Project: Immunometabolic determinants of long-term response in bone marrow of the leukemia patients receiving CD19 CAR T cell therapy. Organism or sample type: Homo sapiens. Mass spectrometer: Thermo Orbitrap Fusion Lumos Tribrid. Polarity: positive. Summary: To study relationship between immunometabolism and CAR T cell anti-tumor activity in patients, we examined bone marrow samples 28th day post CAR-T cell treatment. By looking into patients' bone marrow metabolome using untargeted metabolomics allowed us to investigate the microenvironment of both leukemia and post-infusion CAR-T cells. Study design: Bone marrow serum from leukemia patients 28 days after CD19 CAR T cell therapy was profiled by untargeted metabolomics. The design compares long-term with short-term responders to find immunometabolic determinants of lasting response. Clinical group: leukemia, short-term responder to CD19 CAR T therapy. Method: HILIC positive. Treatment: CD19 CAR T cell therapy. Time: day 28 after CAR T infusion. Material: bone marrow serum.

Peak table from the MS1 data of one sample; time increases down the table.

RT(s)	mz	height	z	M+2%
423	89.060	1.8e5	-	-
423	216.837	1.7e5	-	-
424	181.028	1.1e6	1	-
424	116.082	5.3e5	-	-
424	122.081	4.8e5	-	-
424	230.125	4.7e5	-	-
424	157.974	4.2e5	-	-
424	144.982	2.8e5	-	-
424	85.028	1.5e6	-	-
424	399.250	3.7e5	-	-
424	291.253	3.6e5	-	-
424	96.922	2.5e5	-	-
424	178.881	2.3e5	-	-
424	335.279	2.1e5	-	-
424	352.305	2.0e5	-	-
424	158.154	1.9e5	-	-
424	136.062	1.7e5	-	-
425	217.104	6.5e5	-	-
425	532.251	5.5e5	1	-
425	104.992	3.9e5	-	-
425	139.123	2.9e5	-	-
425	187.144	2.2e5	-	-
425	116.081	6.1e5	-	-
425	99.055	4.6e5	-	-
425	313.235	2.5e5	-	-
425	357.260	1.6e5	-	-
426	200.997	7.9e5	-	-
426	183.005	3.8e5	-	-
426	205.982	2.5e5	-	-
427	167.031	9.0e5	-	-
427	83.060	8.4e5	-	-
427	180.978	2.9e5	-	-
427	190.008	2.4e5	-	-
427	159.970	2.0e5	-	-
427	203.723	1.9e5	-	-
427	322.295	1.9e5	-	-
427	308.107	1.7e5	-	-
427	320.063	1.6e5	-	-
427	205.120	1.6e6	-	-
427	144.101	1.2e6	1	-
427	145.049	5.7e5	-	-
427	130.159	4.5e5	-	-
427	149.096	2.7e5	-	-
427	223.169	2.5e5	-	-
427	141.983	1.6e5	-	-
427	201.026	1.5e5	-	-
428	74.096	1.3e6	-	-
428	236.184	6.8e5	-	-
428	162.013	3.5e5	-	-
428	175.001	2.1e5	-	-
428	302.090	1.9e5	-	-
428	177.987	2.2e5	-	-
429	308.279	2.7e5	1	-
430	408.084	1.7e6	1	27
430	118.086	1.5e6	-	-
430	225.207	6.2e5	-	-
430	430.065	3.8e5	-	-
430	91.050	3.3e5	-	-
430	114.066	2.6e5	-	-
430	554.904	2.2e5	-	-
430	380.133	1.9e5	-	-
430	446.039	1.8e5	-	-
430	154.068	1.7e5	-	-
430	220.133	1.6e5	-	-
430	140.068	1.6e5	-	-
430	106.086	1.8e6	1	-
430	125.107	9.7e5	1	-
430	83.060	9.3e5	-	-
430	124.087	7.0e5	-	-
430	173.078	3.0e5	-	-
430	210.993	2.9e5	-	-
430	158.012	2.8e5	-	-
430	359.124	2.1e5	-	-
430	202.217	1.9e5	-	-
431	160.097	1.1e6	-	-
431	122.081	1.1e6	-	-
431	241.154	5.9e5	1	-
431	194.117	3.7e5	-	-
431	537.878	2.7e5	1	-
431	243.095	2.5e5	-	-
431	156.113	1.8e5	-	-
431	120.081	1.6e5	-	-
431	211.012	1.5e5	-	-
431	72.081	6.9e5	-	-
431	174.124	6.7e5	-	-
431	112.087	4.1e5	-	-
431	86.060	2.7e5	-	-
431	245.149	1.8e5	-	-
432	151.096	8.3e5	-	-
432	95.060	3.8e5	-	-
433	279.039	7.1e5	-	-
433	228.019	3.7e5	-	-
433	190.107	2.0e5	-	-
433	223.117	1.7e5	-	-
433	215.139	1.7e5	-	-
433	140.002	1.7e6	1	-
433	81.134	1.5e6	-	-
433	125.130	1.3e6	-	-
433	130.086	6.3e5	-	-
433	119.090	5.9e5	1	-
433	74.024	5.8e5	-	-
433	252.019	5.0e5	-	-
433	162.907	4.5e5	-	-
433	186.112	3.6e5	-	-
433	192.061	2.5e5	-	-
433	294.134	2.2e5	-	-
433	244.073	2.2e5	-	-
433	234.027	2.0e5	-	-
433	218.042	1.5e5	-	-
434	200.023	4.5e5	-	-
434	295.096	3.7e5	-	-
434	520.163	2.5e5	-	-
434	242.077	6.0e5	-	-
434	306.200	3.6e5	-	-
434	307.185	3.4e5	-	-
434	244.079	2.8e5	-	-
434	180.087	2.6e5	-	-
434	162.076	2.3e5	-	-
434	228.196	2.1e5	-	-
434	279.974	2.0e5	-	-
434	224.105	2.0e5	-	-
434	309.181	1.7e5	-	-
434	331.163	1.6e5	-	-
435	125.130	1.7e6	-	-
435	196.023	8.0e5	-	-
435	205.068	6.6e5	-	-
435	360.112	3.8e5	-	-
435	127.133	3.6e5	-	-
435	146.081	2.7e5	-	-
435	79.125	1.1e6	-	-
435	187.144	3.4e5	-	-
435	83.068	2.5e5	-	-
435	81.128	2.3e5	-	-
435	255.098	1.7e5	-	-
436	182.081	9.5e5	-	-
436	186.074	3.0e5	-	-
436	389.149	1.8e6	-	-
436	226.045	1.4e6	-	-
436	128.953	6.1e5	-	-
436	226.988	5.3e5	-	-
437	490.062	1.7e6	-	-
437	333.100	1.4e6	-	-
437	292.960	7.0e5	-	-
437	390.051	5.5e5	-	-
437	115.061	5.3e5	-	-
438	104.995	1.8e6	-	-
438	141.999	1.5e6	-	-
438	366.037	1.4e6	-	-
438	284.972	8.1e5	-	-
438	448.040	1.0e6	-	-
439	244.954	1.7e6	-	-
439	299.009	1.6e6	-	-
439	106.996	1.5e6	-	-
439	322.970	6.5e5	-	-
439	518.015	8.4e5	-	-
439	104.999	7.4e5	-	-
439	284.993	6.7e5	-	-
439	128.754	4.3e5	-	-
440	432.960	1.0e6	-	-
440	500.992	5.2e5	-	-
441	87.750	9.2e5	-	-
441	108.250	8.9e5	-	-
441	257.163	5.8e5	-	-
441	447.019	5.7e5	-	-
441	108.253	7.4e5	-	-
441	326.957	6.0e5	-	-
441	408.960	5.7e5	-	-
441	75.446	5.6e5	-	-
442	638.012	1.4e6	2	-
442	418.989	9.8e5	-	-
442	283.014	7.6e5	-	-
442	251.989	1.4e6	-	-
442	415.995	9.9e5	-	-
442	87.751	7.9e5	-	-
442	336.986	7.3e5	-	-
442	128.751	5.6e5	-	-
443	126.022	8.4e5	-	-
443	273.802	6.4e5	-	-
444	165.013	1.5e6	-	-
444	297.989	7.6e5	-	-
445	133.982	6.7e5	-	-
445	104.999	5.8e5	-	-
445	104.987	8.7e5	-	-
445	324.041	7.4e5	-	-
445	98.058	5.5e5	-	-
446	580.115	6.5e5	-	-
446	326.056	6.1e5	-	-
446	406.044	2.6e5	-	-
446	488.047	2.4e5	-	-
446	171.104	2.3e5	-	-
446	556.995	1.2e6	-	-
446	416.110	9.6e5	-	-
446	638.999	6.2e5	-	-
446	366.975	6.1e5	-	-
446	721.002	5.7e5	-	-
446	268.972	5.6e5	-	-
446	246.951	4.6e5	-	-
446	490.963	4.6e5	-	-
446	187.014	3.4e5	-	-
446	158.964	2.8e5	-	-
446	666.032	2.4e5	-	-
447	292.960	1.2e6	-	-
447	502.026	9.2e5	-	-
447	498.112	7.8e5	-	-
447	226.988	6.3e5	-	-
447	584.029	4.9e5	-	-
447	408.960	4.7e5	-	-
447	195.996	4.6e5	-	-
447	456.966	4.3e5	-	-
447	538.968	2.6e5	-	-
447	180.049	2.4e5	-	-
447	420.023	1.4e6	-	-
447	128.953	8.5e5	-	-
447	374.963	6.7e5	-	-
448	162.050	5.6e5	-	-
448	408.308	3.7e5	-	-
448	600.022	3.1e5	-	-
449	519.026	1.6e6	-	-
449	518.019	6.2e5	-	-
449	601.029	5.0e5	-	-
449	76.076	5.0e5	-	-
449	204.134	3.9e5	-	-
450	166.017	1.0e6	-	-
450	262.038	7.2e5	-	-
450	194.117	6.6e5	-	-
450	162.998	4.9e5	-	-
450	204.123	4.7e5	-	-
450	184.980	4.1e5	-	-
450	284.020	3.7e5	-	-
450	306.002	3.0e5	-	-
450	266.983	2.7e5	-	-
450	314.134	2.6e5	-	-
450	228.997	2.2e5	-	-
450	418.119	2.7e5	-	-
450	246.963	2.3e5	-	-
450	376.972	2.1e5	-	-
451	104.997	7.1e5	-	-
451	316.116	3.6e5	-	-
451	268.967	3.4e5	-	-
451	328.967	2.0e5	-	-
451	556.995	8.3e5	-	-
451	277.089	7.2e5	-	-
451	374.963	7.1e5	-	-
451	366.975	5.3e5	-	-
451	638.998	4.9e5	-	-
451	350.981	4.8e5	-	-
451	202.969	4.1e5	-	-
451	456.966	3.8e5	-	-
451	538.969	2.9e5	-	-
451	312.005	2.4e5	-	-
451	297.989	2.0e5	-	-
451	311.009	1.9e5	-	-
452	284.972	1.1e6	-	-
452	292.960	1.0e6	-	-
452	178.287	1.0e6	-	-
452	408.960	5.2e5	-	-
452	267.143	4.4e5	-	-
452	81.045	3.9e5	-	-
452	448.979	3.1e5	-	-
452	620.972	2.1e5	-	-
452	179.079	1.6e5	-	-
452	108.251	1.5e5	-	-
453	80.131	1.6e6	-	-
453	245.161	8.3e5	-	-
453	416.110	6.7e5	-	-
453	490.963	3.6e5	-	-
453	226.012	2.3e5	-	-
453	393.297	1.6e5	-	-
453	271.002	1.7e6	-	-
453	140.068	4.1e5	-	-
453	246.951	4.0e5	-	-
453	289.125	3.7e5	-	-
453	182.048	2.4e5	-	-
453	362.957	1.8e5	-	-
453	216.100	1.7e5	-	-
453	305.157	1.6e5	-	-
454	394.044	1.3e6	-	-
454	244.954	1.1e6	-	-
454	251.137	1.1e6	1	-
454	230.038	9.8e5	-	-
454	476.047	9.6e5	-	-
454	226.988	6.0e5	-	-
454	558.049	5.9e5	-	-
454	250.178	4.3e5	-	-
454	271.973	2.0e5	-	-
454	269.035	1.7e5	-	-
454	104.071	7.9e5	-	-
454	300.121	2.8e5	1	-
454	478.056	2.1e5	-	-
454	310.235	1.7e5	-	-
455	80.131	1.5e6	-	-
455	357.261	5.6e5	-	-
455	436.017	4.6e5	-	-
455	396.053	2.7e5	-	-
455	228.997	2.4e5	-	-
455	292.068	2.3e5	-	-
455	336.116	2.3e5	-	-
455	601.029	2.0e5	-	-
455	191.029	2.0e5	-	-
455	92.037	1.5e5	-	-
455	521.036	1.2e6	-	-
455	437.023	1.1e6	-	-
455	249.026	8.2e5	-	-
455	519.026	5.0e5	-	-
455	166.017	4.1e5	-	-
455	273.167	2.1e5	-	-
456	162.998	1.2e6	-	-
456	184.980	1.1e6	-	-
456	266.983	9.4e5	-	-
456	329.013	8.6e5	-	-
456	246.963	2.7e5	-	-
456	328.967	2.0e5	-	-
457	348.986	6.5e5	-	-
457	430.989	2.5e5	-	-
457	233.051	1.6e5	-	-
457	267.089	1.0e6	1	-
457	144.102	2.9e5	-	-
457	421.233	2.7e5	-	-
457	333.140	1.6e5	-	-
458	288.121	2.1e5	-	-
458	283.224	1.7e5	-	-
458	166.085	1.7e5	-	-
458	349.092	1.7e5	-	-
458	269.030	1.5e5	-	-
458	292.960	1.0e6	-	-
458	282.978	3.9e5	-	-
458	456.966	3.3e5	-	-
458	408.960	3.0e5	-	-
458	271.973	1.8e5	-	-
459	173.078	9.7e5	1	-
459	271.002	7.5e5	-	-
459	74.096	6.5e5	-	-
459	374.963	5.1e5	-	-
459	176.128	4.5e5	-	-
459	263.137	3.8e5	1	-
459	186.986	2.9e5	-	-
459	170.025	2.7e5	-	-
459	198.110	2.7e5	-	-
459	355.245	2.1e5	-	-
459	80.131	1.3e6	-	-
459	322.970	2.8e5	-	-
459	426.988	2.7e5	-	-
459	118.972	2.5e5	-	-
459	148.043	1.6e5	-	-
459	333.973	1.6e5	-	-
460	165.063	8.9e5	-	-
460	344.985	6.4e5	-	-
460	201.984	2.9e5	-	-
460	187.045	2.7e5	-	-
460	267.930	1.5e5	-	-
461	298.025	5.4e5	-	-
461	134.019	4.9e5	-	-
461	143.082	4.9e5	-	-
461	213.011	3.5e5	-	-
461	191.029	2.9e5	-	-
461	295.014	2.7e5	-	-
461	90.055	2.2e5	-	-
461	380.028	1.7e5	-	-
461	153.063	1.9e5	-	-
462	241.155	5.0e5	-	-
462	252.157	1.9e5	-	-
462	139.048	6.2e5	-	-
462	230.038	3.7e5	-	-
462	325.036	3.3e5	-	-
462	341.266	2.8e5	-	-
462	314.238	2.5e5	-	-
462	243.033	2.4e5	-	-
462	280.954	2.2e5	-	-
462	407.039	1.5e5	-	-
463	117.066	1.7e6	1	-
463	80.131	1.3e6	-	-
463	161.030	1.1e6	-	-
463	104.071	8.0e5	-	-
463	327.251	5.8e5	-	-
463	215.125	1.7e5	-	-
463	217.105	1.7e6	-	-
463	245.100	2.4e5	-	-
463	262.078	1.8e5	-	-
463	240.096	1.7e5	-	-
464	128.953	1.1e6	-	-
465	106.086	3.0e5	-	-
465	104.997	2.2e5	-	-
465	105.996	5.8e5	-	-
465	118.086	5.3e5	-	-
466	247.103	1.8e5	-	-
466	225.121	8.9e5	1	-
466	74.096	8.1e5	1	-
466	219.035	1.9e5	-	-
466	185.030	1.6e5	-	-
467	126.136	1.7e6	-	-
467	262.982	6.2e5	-	-
467	163.048	2.0e5	-	-
469	74.096	8.7e5	-	-
470	83.060	6.0e5	-	-
470	302.940	2.0e5	1	-
471	160.133	3.1e5	-	-
471	277.027	2.7e5	-	-
471	184.889	1.6e5	-	-
471	80.131	1.1e6	-	-
471	195.024	5.5e5	-	-
